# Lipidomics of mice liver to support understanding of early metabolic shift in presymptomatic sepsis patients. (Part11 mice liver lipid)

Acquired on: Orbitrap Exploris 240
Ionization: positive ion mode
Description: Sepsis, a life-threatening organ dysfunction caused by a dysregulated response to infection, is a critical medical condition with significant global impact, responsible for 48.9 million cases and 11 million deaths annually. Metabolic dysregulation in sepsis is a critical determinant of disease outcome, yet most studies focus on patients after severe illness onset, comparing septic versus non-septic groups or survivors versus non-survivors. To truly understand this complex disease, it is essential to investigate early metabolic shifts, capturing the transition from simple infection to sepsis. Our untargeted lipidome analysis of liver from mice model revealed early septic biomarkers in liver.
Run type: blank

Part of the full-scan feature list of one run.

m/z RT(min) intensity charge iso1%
799.588 13.88 5.1e4 - -
1043.271 13.88 4.8e4 - -
1035.681 13.90 7.3e4 - -
875.986 13.90 7.2e4 - -
691.507 13.90 6.4e4 - -
943.702 13.90 6.3e4 - -
712.608 13.90 5.7e4 - -
735.537 13.90 5.6e4 - -
760.549 13.90 5.6e4 - -
736.457 13.90 5.5e4 - -
601.374 13.90 4.8e4 - -
1057.276 13.91 9.2e4 - -
551.345 13.91 6.9e4 - -
756.634 13.92 1.3e5 - -
628.382 13.92 1.0e5 - -
749.548 13.92 8.0e4 - -
791.586 13.92 6.8e4 - -
697.654 13.92 6.0e4 - -
600.520 13.92 5.4e4 - -
748.214 13.92 4.7e4 - -
1276.409 13.93 1.4e5 1 123
668.618 13.93 1.4e5 - -
1014.251 13.93 8.4e4 - -
729.497 13.93 7.2e4 - -
719.533 13.93 6.3e4 - -
1262.374 13.93 6.2e4 1 98
557.349 13.94 7.9e4 - -
612.184 13.94 7.5e4 - -
687.507 13.94 6.8e4 - -
700.520 13.94 5.1e4 - -
550.629 13.95 7.8e4 - -
728.536 13.95 6.7e4 - -
477.302 13.95 6.2e4 - -
584.439 13.95 5.9e4 - -
609.882 13.95 5.8e4 - -
784.575 13.95 5.0e4 - -
1040.335 13.96 1.4e5 - -
836.957 13.96 8.8e4 - -
739.887 13.96 8.4e4 - -
643.150 13.96 7.7e4 - -
776.572 13.96 5.9e4 - -
643.819 13.96 5.8e4 - -
736.628 13.96 5.8e4 - -
624.138 13.96 5.6e4 - -
1041.336 13.97 1.9e5 1 74
766.581 13.97 7.2e4 - -
563.466 13.97 4.8e4 - -
778.583 13.98 9.3e4 - -
1058.275 13.98 9.0e4 1 64
782.578 13.98 8.7e4 - -
1056.277 13.98 6.3e4 - -
663.167 13.98 6.2e4 - -
251.047 13.98 5.6e4 - -
529.332 13.98 5.6e4 - -
745.456 13.98 5.1e4 - -
832.607 13.99 7.2e4 - -
837.291 13.99 6.0e4 - -
491.811 13.99 4.7e4 - -
801.588 14.01 9.1e4 - -
725.534 14.01 6.1e4 - -
776.234 14.01 5.6e4 - -
497.424 14.01 5.5e4 - -
666.464 14.01 5.2e4 - -
1398.990 14.02 7.7e4 - -
726.624 14.02 7.2e4 - -
753.562 14.02 6.5e4 - -
711.522 14.02 6.3e4 - -
985.722 14.02 6.3e4 - -
578.438 14.02 6.2e4 - -
631.393 14.02 6.1e4 - -
476.838 14.02 5.2e4 - -
553.408 14.02 4.7e4 - -
615.580 14.03 1.1e5 1 39
540.411 14.03 6.5e4 - -
856.304 14.03 6.1e4 - -
718.530 14.03 5.6e4 - -
742.619 14.03 5.5e4 - -
833.507 14.03 5.2e4 - -
559.424 14.03 4.9e4 - -
550.511 14.03 4.8e4 - -
543.842 14.04 6.3e4 - -
1012.288 14.04 6.2e4 - -
413.266 14.04 5.7e4 - -
485.388 14.04 5.4e4 - -
436.400 14.04 4.9e4 - -
309.227 14.04 4.8e4 - -
573.440 14.04 4.7e4 - -
628.463 14.05 7.7e4 - -
653.408 14.05 6.9e4 - -
242.925 14.05 4.7e4 - -
607.959 14.06 5.1e4 - -
793.581 14.06 5.0e4 3 106
856.636 14.07 6.6e4 - -
955.704 14.07 6.6e4 - -
910.664 14.07 6.5e4 - -
510.400 14.07 5.8e4 - -
652.671 14.07 5.8e4 - -
319.284 14.07 4.9e4 - -
738.043 14.07 4.8e4 - -
450.415 14.07 4.6e4 - -
585.445 14.08 8.4e4 - -
821.603 14.08 7.8e4 - -
811.604 14.08 7.2e4 - -
554.854 14.08 5.2e4 - -
1058.275 14.08 5.2e4 - -
649.480 14.08 5.0e4 - -
639.397 14.08 5.0e4 - -
701.192 14.09 1.1e5 - -
305.912 14.09 9.6e4 - -
636.981 14.09 7.1e4 - -
482.856 14.09 6.2e4 - -
876.531 14.09 5.9e4 - -
734.532 14.09 5.7e4 - -
898.666 14.09 5.6e4 - -
1024.621 14.09 5.0e4 - -
981.598 14.09 4.8e4 - -
721.506 14.10 1.2e5 - -
687.508 14.10 7.3e4 - -
711.523 14.10 6.4e4 - -
820.602 14.10 5.4e4 - -
978.761 14.10 5.4e4 - -
477.301 14.12 6.7e4 - -
1013.749 14.12 6.4e4 - -
763.564 14.12 5.3e4 - -
784.665 14.12 5.2e4 - -
672.527 14.12 5.2e4 - -
615.455 14.12 4.8e4 - -
218.920 14.12 4.6e4 - -
277.910 14.13 5.5e4 - -
701.254 14.13 4.9e4 - -
256.300 14.13 4.6e4 - -
610.184 14.14 2.1e5 1 57
740.640 14.14 8.3e4 - -
767.562 14.14 7.7e4 - -
607.459 14.14 6.4e4 - -
745.595 14.14 5.8e4 - -
796.704 14.14 5.8e4 - -
226.180 14.14 5.7e4 - -
579.362 14.14 5.7e4 - -
832.607 14.14 5.1e4 - -
656.582 14.14 4.8e4 - -
1399.993 14.15 7.8e4 - -
818.597 14.15 7.6e4 - -
565.855 14.15 6.8e4 - -
698.593 14.15 5.9e4 - -
697.654 14.15 5.8e4 - -
549.918 14.15 4.8e4 - -
537.536 14.16 1.7e5 - -
888.303 14.16 1.0e5 - -
889.303 14.16 9.1e4 - -
755.554 14.16 7.4e4 - -
491.309 14.16 6.9e4 - -
933.693 14.16 6.0e4 - -
972.726 14.16 6.0e4 - -
799.586 14.16 6.0e4 - -
779.584 14.16 6.0e4 - -
225.132 14.16 5.4e4 - -
529.332 14.16 4.7e4 - -
848.626 14.16 4.6e4 - -
611.628 14.17 9.3e4 - -
766.575 14.17 6.8e4 - -
391.284 14.17 6.6e4 - -
791.588 14.17 6.6e4 - -
786.576 14.17 6.2e4 - -
718.530 14.17 5.9e4 - -
914.347 14.17 5.8e4 - -
837.291 14.17 5.8e4 - -
895.000 14.17 5.5e4 - -
895.666 14.17 5.5e4 - -
652.411 14.17 4.7e4 - -
909.555 14.17 4.6e4 - -
835.617 14.18 1.0e5 - -
719.534 14.18 7.7e4 - -
762.559 14.18 7.5e4 - -
550.510 14.18 6.0e4 - -
788.578 14.18 6.0e4 - -
875.987 14.18 5.7e4 - -
643.151 14.18 5.0e4 - -
772.568 14.19 1.1e5 - -
875.650 14.19 9.2e4 - -
305.303 14.19 7.4e4 - -
840.624 14.19 6.7e4 - -
559.517 14.19 6.5e4 - -
768.670 14.19 5.5e4 - -
978.833 14.19 5.4e4 1 93
742.619 14.19 5.3e4 - -
956.706 14.19 5.2e4 - -
372.184 14.19 5.0e4 - -
604.456 14.19 4.9e4 - -
453.398 14.19 4.8e4 - -
555.177 14.19 4.6e4 - -
695.520 14.19 4.6e4 - -
1350.426 14.20 1.0e5 1 94
659.481 14.20 6.2e4 - -
1020.843 14.20 5.7e4 - -
557.445 14.20 5.5e4 - -
784.576 14.20 5.0e4 - -
584.438 14.20 4.7e4 - -
1352.427 14.21 1.4e5 1 96
776.573 14.21 7.7e4 - -
624.637 14.21 5.3e4 - -
578.939 14.21 4.9e4 - -
780.572 14.23 6.7e4 - -
714.588 14.24 4.8e4 - -
1131.295 14.25 7.8e4 1 76
579.535 14.25 6.3e4 - -
847.619 14.26 6.5e4 - -
624.138 14.26 6.0e4 - -
635.501 14.27 1.3e5 1 38
614.572 14.27 1.1e5 - -
1006.864 14.27 7.6e4 - -
743.544 14.27 6.3e4 - -
821.603 14.27 5.4e4 - -
734.528 14.28 5.4e4 - -
876.638 14.28 4.9e4 - -
587.868 14.29 6.5e4 - -
955.704 14.29 6.4e4 - -
820.603 14.29 5.8e4 - -
585.443 14.29 4.9e4 - -
1114.354 14.30 1.1e5 1 97
955.759 14.30 8.4e4 1 58
653.407 14.30 4.7e4 2 74
485.388 14.30 4.7e4 - -
334.915 14.31 7.2e4 - -
551.346 14.31 4.9e4 - -
615.454 14.31 4.7e4 - -
1132.294 14.32 7.0e4 - -
1007.868 14.32 5.7e4 - -
643.151 14.32 5.3e4 - -
604.790 14.32 5.0e4 - -
559.554 14.34 7.6e4 - -
830.609 14.34 6.3e4 - -
714.527 14.34 5.2e4 - -
553.408 14.34 5.1e4 - -
748.051 14.34 5.0e4 - -
784.665 14.35 9.6e4 1 51
801.588 14.35 5.3e4 - -
848.627 14.35 5.2e4 - -
775.565 14.36 6.6e4 - -
469.296 14.36 5.1e4 - -
1042.769 14.36 4.8e4 - -
806.594 14.37 6.3e4 - -
776.233 14.37 5.8e4 - -
869.647 14.37 5.1e4 - -
767.564 14.38 6.5e4 - -
743.546 14.38 5.3e4 - -
698.629 14.38 4.9e4 - -
985.231 14.39 8.0e4 - -
777.575 14.39 5.3e4 - -
656.494 14.39 4.7e4 - -
661.538 14.40 1.4e5 1 46
788.577 14.40 8.3e4 - -
832.607 14.40 6.2e4 - -
927.685 14.40 4.9e4 - -
677.513 14.41 8.5e4 - -
825.604 14.41 7.7e4 - -
593.454 14.41 5.4e4 - -
797.583 14.42 7.8e4 - -
585.443 14.42 4.6e4 - -
748.216 14.44 5.0e4 - -
1424.445 14.45 8.2e4 1 110
791.589 14.45 6.6e4 - -
661.495 14.45 6.4e4 - -
804.086 14.45 5.4e4 - -
1411.409 14.45 4.7e4 - -
911.665 14.46 5.7e4 - -
251.047 14.46 4.8e4 - -
861.633 14.48 7.7e4 - -
309.227 14.48 5.3e4 - -
834.615 14.50 6.5e4 - -
691.506 14.50 5.2e4 - -
623.804 14.51 4.9e4 - -
238.099 14.53 7.1e4 - -
914.679 14.53 5.0e4 - -
748.049 14.53 5.0e4 - -
713.649 14.55 5.6e4 - -
607.464 14.55 5.3e4 - -
820.603 14.55 5.3e4 - -
363.311 14.55 5.3e4 - -
441.361 14.55 5.3e4 - -
762.561 14.55 5.0e4 - -
719.034 14.55 4.7e4 2 101
962.322 14.56 1.1e5 1 79
746.561 14.56 5.8e4 - -
818.594 14.56 5.7e4 - -
611.185 14.56 5.4e4 - -
865.528 14.56 4.7e4 - -
956.210 14.57 8.1e4 - -
674.504 14.57 5.1e4 - -
753.564 14.58 8.2e4 - -
869.649 14.58 7.2e4 - -
847.619 14.58 5.3e4 - -
830.610 14.58 5.0e4 - -
1188.373 14.59 1.0e5 1 94
797.582 14.60 4.9e4 - -
796.703 14.60 4.9e4 - -
768.671 14.61 7.2e4 - -
607.461 14.61 6.0e4 - -
551.346 14.61 5.9e4 - -
953.040 14.62 4.9e4 - -
914.348 14.62 4.8e4 - -
755.553 14.63 5.4e4 - -
777.233 14.65 6.3e4 3 96
403.353 14.65 5.0e4 - -
803.589 14.66 7.6e4 - -
585.443 14.66 6.2e4 - -
604.790 14.66 5.6e4 - -
741.548 14.66 5.4e4 - -
1043.272 14.66 5.1e4 2 97
555.177 14.66 4.8e4 - -
776.574 14.67 6.0e4 - -
653.407 14.67 4.8e4 - -
663.166 14.68 5.5e4 - -
565.603 14.68 5.3e4 - -
638.692 14.69 6.3e4 - -
766.566 14.69 5.5e4 - -
758.055 14.69 4.6e4 - -
808.593 14.71 4.8e4 - -
728.535 14.71 4.7e4 - -
985.729 14.72 6.9e4 - -
601.375 14.73 5.2e4 - -
784.575 14.74 5.2e4 - -
801.587 14.74 4.8e4 - -
847.293 14.77 1.5e5 1 75
663.531 14.77 1.4e5 1 42
846.293 14.77 1.4e5 - -
607.566 14.77 6.5e4 - -
686.202 14.77 4.9e4 - -
642.603 14.78 9.4e4 1 53
818.595 14.78 7.2e4 - -
812.696 14.78 6.3e4 - -
760.548 14.78 6.1e4 - -
674.504 14.78 5.4e4 - -
769.564 14.79 5.1e4 - -
705.519 14.79 5.1e4 - -
898.666 14.80 5.9e4 - -
718.532 14.80 5.8e4 - -
894.662 14.82 5.7e4 - -
760.058 14.82 5.1e4 - -
1043.772 14.82 5.0e4 - -
734.529 14.82 4.7e4 - -
908.791 14.83 1.9e5 - -
786.415 14.83 1.8e5 - -
913.747 14.83 1.5e5 1 77
964.854 14.83 9.5e4 1 71
936.822 14.83 6.3e4 - -
565.855 14.83 5.9e4 - -
587.868 14.83 4.9e4 - -
587.585 14.84 1.4e5 1 43
1262.393 14.84 6.6e4 1 120
753.555 14.84 6.4e4 - -
880.760 14.84 6.2e4 - -
777.235 14.86 7.3e4 - -
836.957 14.86 6.6e4 - -
659.480 14.86 5.1e4 - -
643.151 14.87 8.3e4 - -
885.716 14.87 5.7e4 - -
529.414 14.87 5.2e4 - -
777.577 14.87 4.8e4 - -
1036.340 14.88 1.3e5 1 87
740.676 14.88 1.1e5 - -
878.817 14.88 9.0e4 - -
521.829 14.88 7.7e4 - -
372.244 14.88 7.2e4 - -
797.582 14.88 6.5e4 - -
719.289 14.88 5.9e4 - -
553.408 14.88 5.0e4 - -
689.569 14.89 1.5e5 1 59
705.545 14.89 8.7e4 - -
600.556 14.89 6.1e4 - -
782.580 14.90 1.1e5 - -
362.926 14.90 5.5e4 - -
485.388 14.90 5.0e4 - -
801.587 14.91 1.6e5 - -
628.195 14.91 1.4e5 - -
617.466 14.91 1.2e5 - -
414.868 14.91 1.2e5 - -
726.661 14.91 1.1e5 - -
837.290 14.91 1.0e5 - -
554.176 14.91 1.0e5 - -
836.621 14.91 9.9e4 - -
894.662 14.91 8.7e4 - -
653.407 14.91 7.6e4 - -
741.680 14.91 7.6e4 - -
746.559 14.91 7.5e4 - -
499.816 14.91 6.4e4 - -
473.377 14.91 6.3e4 - -
617.384 14.91 5.7e4 - -
492.884 14.92 1.4e5 - -
565.354 14.92 1.4e5 2 76
909.795 14.92 1.1e5 - -
377.326 14.92 9.6e4 - -
608.385 14.92 8.9e4 - -
1013.749 14.92 8.2e4 2 125
950.799 14.92 7.9e4 - -
380.337 14.92 7.9e4 - -
578.437 14.92 7.9e4 - -
596.223 14.92 7.8e4 - -
529.332 14.92 7.5e4 - -
840.624 14.92 7.0e4 - -
